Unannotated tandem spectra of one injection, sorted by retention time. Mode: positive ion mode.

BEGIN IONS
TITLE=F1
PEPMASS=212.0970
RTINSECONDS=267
84.047 999
88.953 121
112.039 678
113.038 133
121.097 101
128.066 170
130.049 504
130.069 159
131.059 84
142.080 78
150.050 78
162.964 104
168.054 107
183.080 110
183.120 110
191.116 75
197.074 182
197.087 89
END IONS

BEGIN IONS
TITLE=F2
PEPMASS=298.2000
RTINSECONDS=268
69.073 87
95.082 64
95.087 122
97.101 118
112.111 202
127.038 89
137.141 73
140.109 385
147.083 79
155.068 78
158.119 156
158.982 58
175.119 67
193.075 134
217.114 82
240.197 999
241.197 136
253.096 90
END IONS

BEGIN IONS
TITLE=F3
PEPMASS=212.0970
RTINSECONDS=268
77.038 88
83.088 92
84.042 739
84.049 613
88.952 126
98.978 121
105.074 144
109.098 99
111.043 92
112.036 241
112.042 889
113.044 139
115.055 85
130.052 999
131.060 146
141.069 88
141.081 182
170.115 101
END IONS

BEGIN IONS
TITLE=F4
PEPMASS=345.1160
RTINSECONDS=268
121.068 70
121.106 72
125.061 75
126.056 132
135.083 88
155.065 61
189.132 65
208.136 89
217.027 151
220.149 100
229.070 999
238.129 75
252.111 83
261.166 84
264.168 107
271.149 52
305.145 62
328.220 58
END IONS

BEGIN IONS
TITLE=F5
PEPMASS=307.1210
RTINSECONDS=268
95.089 245
107.087 254
109.069 301
112.112 854
119.089 381
125.070 431
136.088 277
143.081 431
191.109 300
205.052 309
205.121 999
206.086 277
224.995 282
230.169 277
249.111 562
279.173 309
289.193 386
290.207 395
END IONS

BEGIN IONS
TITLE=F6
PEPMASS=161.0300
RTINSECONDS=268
77.037 273
77.041 620
79.058 59
91.049 50
91.057 133
103.059 54
105.029 233
105.035 999
105.074 225
115.055 334
117.064 60
119.087 114
128.060 85
131.059 123
131.090 83
133.077 80
134.094 59
146.069 77
END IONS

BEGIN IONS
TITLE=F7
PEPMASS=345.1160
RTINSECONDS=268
86.098 44
109.029 55
109.035 49
121.065 97
121.102 43
125.063 43
135.077 51
148.044 45
188.196 47
208.135 162
229.068 999
246.089 53
257.139 55
263.100 45
290.184 44
301.084 50
310.195 60
328.225 58
END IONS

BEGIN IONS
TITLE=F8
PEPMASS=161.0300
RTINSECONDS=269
77.038 934
77.044 240
91.052 178
91.059 121
105.034 999
105.070 319
106.035 158
115.052 173
115.057 554
117.068 160
119.090 129
120.975 107
121.064 118
121.089 107
128.062 174
129.073 116
131.048 158
146.086 148
END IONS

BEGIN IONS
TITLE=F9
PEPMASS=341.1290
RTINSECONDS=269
95.054 38
114.092 42
121.064 32
123.043 53
123.051 33
125.021 28
181.084 144
183.064 595
197.114 36
209.079 999
210.083 92
228.111 40
238.093 40
253.179 60
260.126 29
311.129 30
323.226 35
341.127 28
END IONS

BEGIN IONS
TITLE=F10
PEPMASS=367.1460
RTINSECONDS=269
98.068 204
99.089 211
112.111 394
114.097 223
135.084 230
139.075 239
168.067 271
179.069 243
223.091 195
259.031 297
266.086 201
285.095 937
286.110 961
293.136 535
309.130 924
309.168 999
349.158 591
367.145 226
END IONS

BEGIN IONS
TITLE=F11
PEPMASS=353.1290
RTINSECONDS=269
112.115 792
123.080 164
151.074 140
181.087 128
185.141 159
198.087 117
211.095 139
251.163 999
252.170 302
265.139 145
295.117 770
295.148 275
295.160 314
296.117 173
296.220 149
336.157 200
336.186 260
345.231 159
END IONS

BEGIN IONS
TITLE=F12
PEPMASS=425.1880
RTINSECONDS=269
112.110 189
112.117 138
114.091 156
207.071 221
223.094 144
237.108 192
264.218 154
267.125 283
281.138 207
293.132 148
305.175 226
323.185 999
323.203 168
324.183 231
337.164 153
337.200 324
363.224 175
408.280 203
END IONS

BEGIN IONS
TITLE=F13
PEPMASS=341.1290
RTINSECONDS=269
112.112 64
121.062 29
122.074 33
123.047 32
125.023 51
155.071 43
177.091 38
181.087 123
183.065 626
197.115 62
209.080 999
210.084 63
212.107 30
223.099 38
253.175 95
253.184 31
295.182 31
311.113 43
END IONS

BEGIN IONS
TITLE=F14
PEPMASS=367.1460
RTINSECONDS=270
112.108 127
112.116 339
179.074 145
191.057 242
222.123 128
267.075 237
267.087 214
269.147 137
279.130 133
285.094 141
286.112 999
286.158 196
293.135 254
307.116 151
307.207 124
309.173 273
323.182 156
349.124 122
END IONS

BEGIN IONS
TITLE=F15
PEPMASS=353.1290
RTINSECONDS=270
112.112 999
112.120 268
121.108 152
123.041 165
123.080 226
231.089 132
233.164 148
248.127 328
251.164 895
252.173 160
293.136 150
295.098 147
295.117 345
295.132 140
295.151 690
295.166 504
296.126 142
335.138 128
END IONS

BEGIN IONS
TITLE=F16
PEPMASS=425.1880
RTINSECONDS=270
111.046 145
112.115 209
133.100 161
207.067 189
209.066 137
223.097 314
265.106 366
267.122 568
281.134 232
323.184 999
324.181 136
326.115 147
337.198 463
363.211 134
367.176 160
407.203 252
408.181 172
408.264 183
END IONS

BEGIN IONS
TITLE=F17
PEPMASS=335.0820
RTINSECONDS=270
103.054 336
115.007 802
123.084 447
129.054 999
147.083 294
173.045 587
173.052 294
174.048 359
215.054 849
217.135 316
231.092 491
231.105 324
274.161 316
275.805 324
277.067 662
294.139 351
295.153 542
318.206 294
END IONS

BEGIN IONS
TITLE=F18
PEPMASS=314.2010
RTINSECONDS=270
112.114 999
119.090 78
120.029 89
133.104 116
154.118 77
154.127 153
168.036 121
172.134 953
173.132 127
196.137 181
196.146 65
211.124 82
232.138 119
233.064 112
234.167 101
254.214 280
274.092 62
296.137 99
END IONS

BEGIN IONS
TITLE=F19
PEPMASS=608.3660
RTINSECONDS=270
87.047 55
89.061 374
90.063 66
131.073 37
133.086 999
134.089 27
134.098 28
175.103 75
177.112 285
178.115 25
221.143 54
265.164 29
265.176 40
267.181 29
329.157 31
547.323 29
591.357 105
592.363 63
END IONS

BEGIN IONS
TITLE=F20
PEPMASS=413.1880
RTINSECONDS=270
112.109 279
123.037 204
123.045 194
179.073 302
181.094 225
209.078 365
223.102 168
237.151 190
249.125 161
267.119 261
269.133 302
269.148 262
281.104 198
281.136 999
281.150 234
325.165 643
395.171 235
413.185 305
END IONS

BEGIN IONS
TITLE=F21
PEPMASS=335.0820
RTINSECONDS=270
111.080 265
112.115 367
115.079 304
116.039 358
137.090 312
160.078 408
173.046 508
202.162 373
215.052 999
215.064 355
219.100 673
231.096 454
235.092 256
247.044 319
250.191 496
277.070 316
277.105 377
314.814 293
END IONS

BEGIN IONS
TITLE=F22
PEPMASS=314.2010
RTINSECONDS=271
83.089 110
109.106 128
112.111 296
112.117 104
145.017 128
154.124 472
172.133 999
172.143 137
181.088 104
182.093 95
189.044 168
189.056 97
196.134 120
200.105 94
218.099 106
254.210 443
254.224 145
293.143 100
END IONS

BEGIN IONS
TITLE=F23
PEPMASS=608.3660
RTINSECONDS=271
87.046 24
89.060 372
89.065 155
131.067 25
131.073 23
133.086 999
175.099 96
177.111 455
195.122 20
221.137 69
310.189 19
387.058 21
479.205 29
547.338 19
591.343 58
591.366 154
592.355 40
592.378 29
END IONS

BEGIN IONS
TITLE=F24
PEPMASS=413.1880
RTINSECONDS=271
112.111 196
155.068 185
179.072 607
181.084 475
183.058 245
195.098 182
211.097 271
221.129 232
223.094 325
224.107 179
267.124 592
269.135 351
281.138 728
282.133 176
325.163 999
325.186 486
325.200 315
355.173 225
END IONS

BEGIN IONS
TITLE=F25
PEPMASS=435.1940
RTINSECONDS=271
112.092 407
112.113 342
114.090 564
127.082 443
149.063 421
152.150 400
166.094 693
192.177 529
258.189 671
261.117 472
267.165 350
291.106 564
306.248 479
347.177 421
358.211 472
377.215 883
377.227 999
418.264 771
END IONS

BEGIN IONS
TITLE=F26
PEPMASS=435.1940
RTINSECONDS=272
112.110 587
121.067 417
128.039 497
129.072 308
152.151 428
156.150 676
211.124 259
243.143 259
255.064 351
288.209 348
307.161 368
357.166 298
377.156 304
377.209 469
377.221 267
378.194 288
417.244 413
435.188 999
END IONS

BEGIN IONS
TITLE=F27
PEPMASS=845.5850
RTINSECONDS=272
487.150 13
505.308 6
750.642 12
845.585 999
END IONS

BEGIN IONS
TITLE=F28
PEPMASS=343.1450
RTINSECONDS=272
71.094 175
95.048 207
123.043 998
123.053 167
137.060 222
141.128 218
160.043 204
165.052 259
177.091 430
181.083 565
183.064 751
211.092 635
211.103 214
223.093 354
223.102 259
253.182 301
255.120 999
325.095 199
END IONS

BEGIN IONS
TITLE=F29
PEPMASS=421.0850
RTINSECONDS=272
97.068 40
99.043 40
112.113 45
112.118 39
149.023 112
208.141 36
215.052 323
215.063 108
247.056 162
248.061 38
273.094 181
287.094 44
305.099 999
306.103 70
331.114 90
363.070 117
363.083 76
403.106 55
END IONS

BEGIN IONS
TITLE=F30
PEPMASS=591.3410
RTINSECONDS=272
87.043 24
89.056 218
89.063 419
90.064 50
131.077 35
133.085 999
134.091 52
156.133 45
177.114 286
205.085 27
220.093 31
221.138 43
245.149 32
323.160 24
342.122 25
465.181 24
487.207 32
573.268 28
END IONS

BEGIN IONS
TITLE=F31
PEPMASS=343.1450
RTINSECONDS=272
112.116 190
123.041 999
137.057 101
164.079 139
165.051 136
177.091 559
181.087 503
183.064 551
197.086 101
211.093 332
211.103 92
213.110 133
223.098 141
237.104 89
251.081 114
255.121 572
262.138 119
326.229 108
END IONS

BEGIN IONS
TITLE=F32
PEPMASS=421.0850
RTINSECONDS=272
112.116 33
149.021 36
150.090 30
192.192 29
211.066 39
215.052 114
215.062 92
247.052 40
247.061 30
273.100 196
305.101 999
306.101 99
331.119 151
363.060 88
363.077 61
364.251 48
403.106 81
403.186 43
END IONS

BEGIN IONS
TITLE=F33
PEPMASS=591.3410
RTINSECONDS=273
87.038 35
89.061 681
131.070 107
131.079 30
133.085 999
133.094 212
134.093 32
161.119 32
164.106 47
175.096 53
177.113 291
178.125 43
219.131 28
365.046 32
406.012 31
451.297 30
573.236 56
591.339 45
END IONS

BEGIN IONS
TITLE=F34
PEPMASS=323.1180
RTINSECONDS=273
137.056 159
152.082 195
159.018 201
160.015 171
161.100 266
175.076 163
192.074 180
205.082 176
205.090 206
219.101 436
235.126 210
237.146 176
261.145 234
263.126 304
265.110 235
277.142 999
278.152 241
305.140 213
END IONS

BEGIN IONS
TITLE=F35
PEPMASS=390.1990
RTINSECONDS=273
96.997 61
112.117 95
116.066 72
121.065 584
122.070 82
149.023 83
164.107 999
164.118 200
167.078 62
204.178 93
230.124 69
249.129 68
249.997 72
257.104 77
291.117 76
343.167 96
344.240 62
372.213 72
END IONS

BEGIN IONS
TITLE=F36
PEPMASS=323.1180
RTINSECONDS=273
95.088 182
121.068 188
123.080 156
131.086 220
137.099 156
160.022 175
180.084 180
196.070 201
205.085 776
217.128 162
219.096 217
219.105 617
261.154 207
263.122 251
265.106 157
265.147 227
277.143 999
278.153 175
END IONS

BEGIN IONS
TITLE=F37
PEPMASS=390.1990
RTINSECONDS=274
84.969 141
121.062 509
121.072 266
152.071 130
157.105 134
162.127 225
163.084 267
164.108 999
219.157 215
220.956 323
229.054 228
256.133 121
298.145 124
303.063 124
308.109 119
332.193 154
350.089 150
372.231 179
END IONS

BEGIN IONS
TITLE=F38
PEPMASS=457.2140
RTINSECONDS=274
112.112 984
113.115 451
128.106 390
179.114 432
181.088 503
195.091 653
195.102 593
225.054 556
241.077 406
249.113 496
253.141 999
265.150 744
267.129 436
309.171 406
310.173 541
325.156 639
325.169 900
326.166 390
END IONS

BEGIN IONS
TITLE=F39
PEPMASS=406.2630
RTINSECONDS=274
96.091 42
137.096 46
139.078 40
151.082 49
192.177 60
192.185 47
207.159 58
208.169 156
224.075 43
249.121 57
305.171 71
344.102 60
348.254 999
349.174 71
349.257 184
389.155 73
389.250 41
406.267 253
END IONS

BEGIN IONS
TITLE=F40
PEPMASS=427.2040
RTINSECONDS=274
100.115 167
112.112 999
181.087 521
209.119 196
215.061 202
223.095 212
227.177 261
237.105 179
266.212 481
281.130 223
283.241 395
295.150 404
300.265 405
309.166 167
339.174 175
382.257 257
392.277 171
427.198 558
END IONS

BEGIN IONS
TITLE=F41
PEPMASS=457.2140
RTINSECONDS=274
75.050 167
112.114 277
121.104 208
158.121 236
181.083 261
193.096 326
195.098 208
209.084 293
229.120 223
267.111 216
267.122 388
267.134 197
325.164 999
367.184 167
369.187 236
399.156 228
439.216 156
439.248 162
END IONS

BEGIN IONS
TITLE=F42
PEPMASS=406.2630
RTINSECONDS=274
95.089 50
112.114 69
154.131 62
178.156 50
192.179 115
208.163 54
211.087 45
249.107 103
249.125 53
250.178 146
305.175 53
348.257 999
349.253 86
349.265 89
388.205 48
388.249 42
389.242 84
406.262 111
END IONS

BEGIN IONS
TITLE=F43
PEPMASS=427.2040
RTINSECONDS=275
112.114 999
128.072 210
153.094 248
166.122 256
181.082 483
181.091 223
207.072 200
210.153 963
228.164 351
265.119 280
265.232 315
266.212 720
281.145 450
295.158 318
296.162 329
300.271 323
382.254 290
409.183 258
END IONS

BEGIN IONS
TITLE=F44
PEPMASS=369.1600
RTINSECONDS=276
95.085 333
167.079 260
181.083 276
197.084 267
220.081 238
220.179 245
237.118 999
237.136 225
238.182 245
249.154 269
253.145 447
281.097 289
307.188 383
309.165 223
310.168 245
311.149 775
311.182 350
328.192 379
END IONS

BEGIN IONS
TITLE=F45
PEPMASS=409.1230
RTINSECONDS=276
112.114 31
261.132 999
262.137 65
321.162 10
351.179 35
351.205 13
END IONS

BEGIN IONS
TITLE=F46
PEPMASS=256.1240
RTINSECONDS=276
83.085 149
88.042 92
98.026 999
105.070 109
111.045 96
119.097 92
127.135 92
128.043 107
128.071 189
137.064 119
156.041 130
156.082 98
156.140 251
156.146 162
157.134 126
170.111 115
216.040 96
249.059 102
END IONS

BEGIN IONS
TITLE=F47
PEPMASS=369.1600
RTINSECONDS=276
112.107 341
121.066 296
121.106 338
122.074 283
138.065 317
179.065 339
181.079 308
183.072 407
193.085 515
237.079 339
237.110 639
251.125 701
281.098 999
281.118 343
281.180 313
307.189 416
311.153 843
369.156 588
END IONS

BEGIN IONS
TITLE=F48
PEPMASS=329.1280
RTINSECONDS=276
95.043 123
95.052 128
121.064 248
123.041 179
123.048 218
137.057 191
138.067 284
139.072 123
181.083 364
181.096 104
183.063 652
197.079 298
197.088 238
197.113 232
248.125 115
248.148 114
255.121 999
271.125 139
END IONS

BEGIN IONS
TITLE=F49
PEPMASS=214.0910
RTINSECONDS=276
92.046 11
117.077 12
131.071 18
136.038 10
141.070 15
143.072 25
157.089 88
158.096 142
159.098 11
168.081 22
170.097 55
185.085 52
186.092 999
187.094 71
214.087 278
END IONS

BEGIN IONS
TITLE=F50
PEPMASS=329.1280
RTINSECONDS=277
95.045 81
95.056 80
123.037 70
123.043 257
137.055 147
138.059 102
138.067 82
139.073 120
159.122 67
181.085 400
183.064 608
183.072 170
197.078 112
197.086 111
197.122 316
213.115 147
255.121 999
256.126 66
END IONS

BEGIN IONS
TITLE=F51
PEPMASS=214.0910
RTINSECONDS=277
92.049 19
131.073 21
143.075 33
157.090 105
158.098 178
168.079 13
168.088 11
169.085 11
170.097 47
185.084 53
186.092 999
187.095 81
END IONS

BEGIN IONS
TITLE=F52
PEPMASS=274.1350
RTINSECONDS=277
70.030 50
80.020 39
83.085 121
83.093 66
88.041 34
98.024 999
98.030 209
99.028 36
100.041 38
105.066 33
111.047 33
116.035 205
152.106 50
156.064 42
170.119 88
180.107 71
192.140 46
256.153 25
END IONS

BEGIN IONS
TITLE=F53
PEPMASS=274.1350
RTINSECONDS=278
70.029 35
80.013 29
81.075 36
83.085 119
91.060 25
98.024 999
99.027 45
100.039 50
116.035 193
128.070 34
129.068 28
152.102 37
156.065 24
156.073 39
170.119 63
180.100 35
198.121 25
256.162 27
END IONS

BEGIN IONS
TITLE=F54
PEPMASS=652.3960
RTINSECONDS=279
87.048 63
89.060 312
117.096 40
131.070 47
133.086 999
134.088 47
175.101 63
177.106 197
177.117 403
221.138 101
265.162 52
309.193 50
591.361 45
635.359 42
635.390 368
636.379 43
636.402 76
652.393 56
END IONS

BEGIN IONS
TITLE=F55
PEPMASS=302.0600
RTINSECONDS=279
93.987 646
93.995 420
102.999 113
109.065 86
111.044 86
115.010 127
123.009 999
132.010 263
132.018 493
149.023 276
160.988 140
161.033 323
161.040 124
204.983 886
215.055 86
220.133 138
220.150 112
261.115 102
END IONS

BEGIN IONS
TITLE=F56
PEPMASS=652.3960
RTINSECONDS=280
87.046 25
89.060 281
131.066 42
133.087 999
175.098 76
177.112 343
178.117 24
219.130 35
221.140 110
265.170 55
309.202 24
353.211 26
367.230 32
397.239 26
459.288 34
547.338 32
635.388 288
636.393 113
END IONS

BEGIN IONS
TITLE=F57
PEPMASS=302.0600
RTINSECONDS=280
92.026 58
93.989 999
111.052 85
115.008 443
123.009 811
123.018 273
132.013 464
132.019 612
149.022 358
160.992 479
161.036 551
161.046 82
168.000 206
204.983 727
205.985 208
220.132 118
261.107 292
263.025 160
END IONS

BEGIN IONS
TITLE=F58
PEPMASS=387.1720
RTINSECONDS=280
123.039 61
123.044 132
125.025 22
138.066 62
139.074 65
165.056 39
179.103 24
181.085 225
183.064 255
184.066 21
195.098 97
196.103 26
197.078 164
225.079 33
255.123 999
255.156 61
256.123 129
267.149 22
END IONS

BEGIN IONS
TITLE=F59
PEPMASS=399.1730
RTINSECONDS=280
112.114 511
114.093 301
149.022 334
157.055 273
181.085 421
183.063 606
197.078 704
197.090 345
207.099 429
209.085 429
253.143 417
255.125 942
267.114 500
267.125 908
277.154 406
311.177 366
311.185 999
381.179 296
END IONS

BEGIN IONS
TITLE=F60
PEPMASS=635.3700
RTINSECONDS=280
87.046 56
89.058 319
89.064 283
99.085 34
117.102 33
131.066 48
131.074 50
133.086 999
134.087 66
175.097 43
177.114 352
207.079 37
221.131 41
305.098 78
329.203 46
575.269 40
617.383 58
618.322 38
END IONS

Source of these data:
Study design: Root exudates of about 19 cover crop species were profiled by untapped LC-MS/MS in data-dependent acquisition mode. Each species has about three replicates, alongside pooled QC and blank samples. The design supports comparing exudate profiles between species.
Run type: blank
Project: CoverCrop RootExudates LCMS/MS DDA
Tags: cover crops
Accession: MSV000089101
